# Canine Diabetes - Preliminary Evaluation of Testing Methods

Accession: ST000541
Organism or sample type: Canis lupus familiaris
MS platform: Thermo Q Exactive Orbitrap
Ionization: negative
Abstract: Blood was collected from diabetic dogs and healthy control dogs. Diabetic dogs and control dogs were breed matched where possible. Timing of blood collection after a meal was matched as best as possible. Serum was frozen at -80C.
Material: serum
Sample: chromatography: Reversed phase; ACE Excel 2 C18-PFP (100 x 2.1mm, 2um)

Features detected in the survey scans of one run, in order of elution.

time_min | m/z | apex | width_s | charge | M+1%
0.90 | 133.081 | 3.4e5 | 2 | - | -
0.90 | 166.039 | 1.8e5 | 2 | - | -
0.90 | 418.903 | 1.2e5 | 6 | - | -
0.90 | 242.039 | 9.6e4 | 2 | - | -
0.90 | 186.955 | 8.0e4 | 3 | - | -
0.90 | 260.020 | 7.7e4 | 2 | - | -
0.90 | 262.057 | 7.5e4 | 4 | - | -
0.90 | 198.050 | 3.3e5 | 2 | - | -
0.90 | 197.808 | 2.4e5 | 3 | - | -
0.90 | 195.811 | 2.2e5 | 3 | - | -
0.90 | 92.928 | 2.1e5 | 3 | - | -
0.90 | 188.021 | 1.8e5 | 3 | - | -
0.90 | 364.100 | 1.3e5 | 2 | - | -
0.90 | 199.805 | 1.2e5 | 2 | - | -
0.90 | 91.059 | 1.1e5 | 2 | - | -
0.90 | 296.086 | 9.0e4 | 2 | - | -
0.91 | 203.104 | 8.5e4 | 3 | - | -
0.91 | 100.988 | 1.2e5 | 14 | - | -
0.91 | 194.927 | 7.7e4 | 3 | - | -
0.92 | 141.067 | 2.1e5 | 2 | - | -
0.92 | 232.974 | 1.2e5 | 5 | - | -
0.92 | 290.088 | 1.0e5 | 4 | - | -
0.92 | 223.024 | 5.5e5 | 2 | 1 | 6
0.92 | 225.008 | 2.2e5 | 8 | - | -
0.92 | 152.978 | 1.5e5 | 3 | - | -
0.92 | 291.058 | 1.2e5 | 2 | - | -
0.92 | 132.995 | 1.1e5 | 6 | - | -
0.92 | 112.015 | 1.0e5 | 2 | - | -
0.92 | 130.999 | 9.6e4 | 3 | - | -
0.92 | 278.100 | 8.0e4 | 2 | - | -
0.92 | 180.900 | 7.9e4 | 15 | - | -
0.92 | 148.029 | 2.1e5 | 2 | - | -
0.92 | 380.083 | 8.5e4 | 4 | - | -
0.92 | 178.977 | 8.3e4 | 2 | - | -
0.93 | 112.052 | 3.8e5 | 2 | - | -
0.93 | 138.056 | 4.2e5 | 2 | 1 | 9
0.94 | 164.986 | 2.0e5 | 2 | - | -
0.94 | 343.151 | 8.2e4 | 2 | - | -
0.94 | 208.986 | 3.8e5 | 2 | 1 | 7
0.94 | 264.109 | 2.7e5 | 2 | 1 | 12
0.94 | 126.031 | 1.3e5 | 3 | - | -
0.94 | 318.080 | 7.5e4 | 3 | - | -
0.95 | 175.025 | 9.0e4 | 2 | - | -
0.95 | 662.299 | 8.5e4 | 2 | 1 | 15
0.95 | 226.996 | 4.6e5 | 4 | - | -
0.95 | 258.064 | 4.6e5 | 3 | - | -
0.95 | 501.194 | 4.2e5 | 2 | 1 | 21
0.95 | 142.999 | 1.8e5 | 2 | - | -
0.95 | 367.208 | 1.3e5 | 2 | 1 | 10
0.95 | 357.180 | 1.1e5 | 2 | - | -
0.95 | 264.062 | 9.5e4 | 3 | - | -
0.95 | 528.313 | 8.0e4 | 2 | - | -
0.95 | 572.304 | 7.5e4 | 2 | - | -
0.95 | 362.070 | 2.2e5 | 3 | 1 | 14
0.95 | 348.059 | 2.1e5 | 3 | 1 | 13
0.95 | 274.091 | 2.0e5 | 3 | - | -
0.95 | 368.083 | 1.5e5 | 3 | - | -
0.95 | 99.009 | 1.5e5 | 2 | - | -
0.95 | 263.004 | 1.2e5 | 2 | - | -
0.95 | 327.123 | 1.1e5 | 2 | - | -
0.95 | 293.052 | 1.0e5 | 2 | - | -
0.95 | 468.031 | 1.0e5 | 3 | - | -
0.95 | 417.118 | 9.1e4 | 2 | - | -
0.95 | 452.066 | 7.4e4 | 3 | - | -
0.96 | 281.015 | 4.7e5 | 3 | 1 | 10
0.96 | 89.075 | 1.5e5 | 2 | - | -
0.96 | 334.198 | 3.4e5 | 2 | 1 | 17
0.96 | 280.140 | 1.4e5 | 2 | - | -
0.96 | 311.062 | 1.2e5 | 2 | - | -
0.96 | 277.995 | 1.0e5 | 3 | - | -
0.96 | 125.036 | 9.7e4 | 3 | - | -
0.96 | 247.063 | 7.7e4 | 3 | - | -
0.96 | 88.899 | 1.5e5 | 2 | - | -
0.96 | 99.009 | 1.3e5 | 2 | - | -
0.96 | 151.007 | 8.4e4 | 4 | - | -
0.96 | 245.041 | 8.2e4 | 3 | - | -
0.97 | 161.009 | 1.3e5 | 6 | - | -
0.97 | 217.046 | 1.2e5 | 3 | - | -
0.97 | 263.088 | 1.2e5 | 2 | - | -
0.97 | 241.081 | 5.0e5 | 3 | 1 | 9
0.97 | 194.049 | 3.0e5 | 2 | 1 | 13
0.97 | 211.066 | 1.1e5 | 3 | - | -
0.97 | 233.049 | 8.2e4 | 3 | - | -
0.97 | 285.070 | 2.2e5 | 3 | - | -
0.97 | 188.002 | 2.1e5 | 2 | - | -
0.97 | 231.052 | 1.8e5 | 3 | - | -
0.97 | 303.051 | 1.1e5 | 3 | - | -
0.98 | 102.019 | 4.6e5 | 3 | 1 | 5
0.98 | 307.053 | 1.9e5 | 2 | - | -
0.98 | 278.063 | 1.9e5 | 2 | 1 | 13
0.98 | 231.012 | 1.1e5 | 4 | - | -
0.98 | 253.034 | 1.1e5 | 2 | - | -
0.99 | 98.949 | 2.5e5 | 3 | - | -
0.99 | 188.068 | 2.2e5 | 3 | - | -
0.99 | 141.067 | 1.4e5 | 3 | - | -
0.99 | 100.946 | 1.0e5 | 5 | - | -
0.99 | 280.104 | 1.6e5 | 2 | 1 | 13
0.99 | 145.062 | 1.5e5 | 4 | - | -
0.99 | 187.022 | 1.4e5 | 5 | - | -
0.99 | 124.008 | 1.1e5 | 3 | - | -
